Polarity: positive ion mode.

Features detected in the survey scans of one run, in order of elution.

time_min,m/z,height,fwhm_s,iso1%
6.42,115.965,2.2e1,8,-
6.42,832.152,1.5e1,5,-
6.43,873.161,5.4e1,5,-
6.44,117.932,1.7e1,8,-
6.45,126.956,8.4e0,4,-
6.47,186.955,5.5e1,10,-
6.49,159.960,1.9e1,3,-
6.49,405.118,1.7e1,5,-
6.49,156.963,1.3e1,13,-
6.49,419.092,3.9e1,5,-
6.52,236.940,1.2e1,5,-
6.54,114.973,1.4e1,4,-
6.55,149.951,9.1e0,4,-
6.56,258.885,1.5e1,4,-
6.57,111.981,2.5e1,11,-
6.60,100.010,9.1e0,7,-
6.60,800.300,8.1e0,2,-
6.61,130.966,6.2e1,17,-
6.61,157.997,1.5e1,5,-
6.62,182.979,1.1e1,4,-
6.62,303.883,1.0e1,3,-
6.63,186.955,5.3e1,18,-
6.63,800.269,1.9e1,3,-
6.64,549.298,1.8e1,5,-
6.66,100.506,1.9e1,33,-
6.66,141.957,4.2e1,10,-
6.67,303.876,1.4e1,4,-
6.68,111.982,2.5e1,6,-
6.68,112.955,1.7e1,6,-
6.69,171.988,1.2e1,3,-
6.71,114.969,1.6e1,7,-
6.71,154.999,1.1e1,4,-
6.73,111.519,1.6e1,4,-
6.77,169.974,1.7e1,6,-
6.81,111.983,3.1e1,5,-
6.82,140.993,1.1e1,5,-
6.82,158.003,1.6e1,9,-
6.83,154.983,1.4e1,4,-
6.84,171.986,1.3e1,3,-
6.85,143.062,1.0e1,3,-
6.86,131.971,9.2e0,3,-
6.87,113.009,8.1e0,6,-
6.88,145.930,2.3e1,7,-
6.88,241.879,2.0e1,3,-
6.88,149.953,1.1e1,9,-
6.89,142.964,9.3e0,2,-
6.92,141.960,4.2e1,3,-
6.92,303.880,1.4e1,6,-
6.92,143.958,1.3e1,7,-
6.95,111.513,1.1e1,7,-
6.98,171.992,1.7e1,5,-
6.98,112.958,1.5e1,6,-
6.98,563.297,8.3e0,3,-
7.00,112.018,2.9e1,3,-
7.00,172.000,8.1e0,4,-
7.01,599.297,2.5e1,3,-
7.03,141.959,4.1e1,12,-
7.03,115.967,1.7e1,4,-
7.03,223.987,8.1e0,4,-
7.04,111.518,9.7e0,2,-
7.04,497.133,2.1e1,6,-
7.05,186.956,5.8e1,28,-
7.05,112.014,4.4e1,4,-
7.05,130.008,1.0e1,4,-
7.05,839.267,7.3e0,5,-
7.06,159.964,1.5e1,3,-
7.06,138.971,7.1e0,3,-
7.07,149.951,8.1e0,4,-
7.08,111.980,2.5e1,5,-
7.08,115.962,1.9e1,7,-
7.08,157.997,1.4e1,4,-
7.08,157.080,8.6e0,5,-
7.09,117.931,1.0e1,10,-
7.09,100.010,9.1e0,13,-
7.11,158.004,1.9e1,5,-
7.16,385.144,3.4e1,3,-
7.16,154.986,1.4e1,4,-
7.17,195.136,6.7e1,4,-
7.17,266.058,5.6e1,4,-
7.17,111.517,1.3e1,6,-
7.18,360.265,3.4e1,4,-
7.18,159.114,1.4e1,3,-
7.19,149.131,3.6e1,4,-
7.19,156.959,1.5e1,5,-
7.19,362.138,9.1e0,3,-
7.20,196.139,1.0e1,4,-
7.20,149.021,8.1e0,7,-
7.20,114.970,1.4e1,9,-
7.21,497.138,2.8e1,6,-
7.21,241.886,1.5e1,5,-
7.23,140.990,7.7e0,4,-
7.24,115.965,2.2e1,7,-
7.24,112.953,1.4e1,3,-
7.25,143.957,1.4e1,4,-
7.26,258.889,8.9e0,3,-
7.26,141.956,4.5e1,5,-
7.30,112.958,2.1e1,4,-
7.31,112.013,3.6e1,14,-
7.31,115.960,1.9e1,7,-
7.31,171.990,1.5e1,5,-
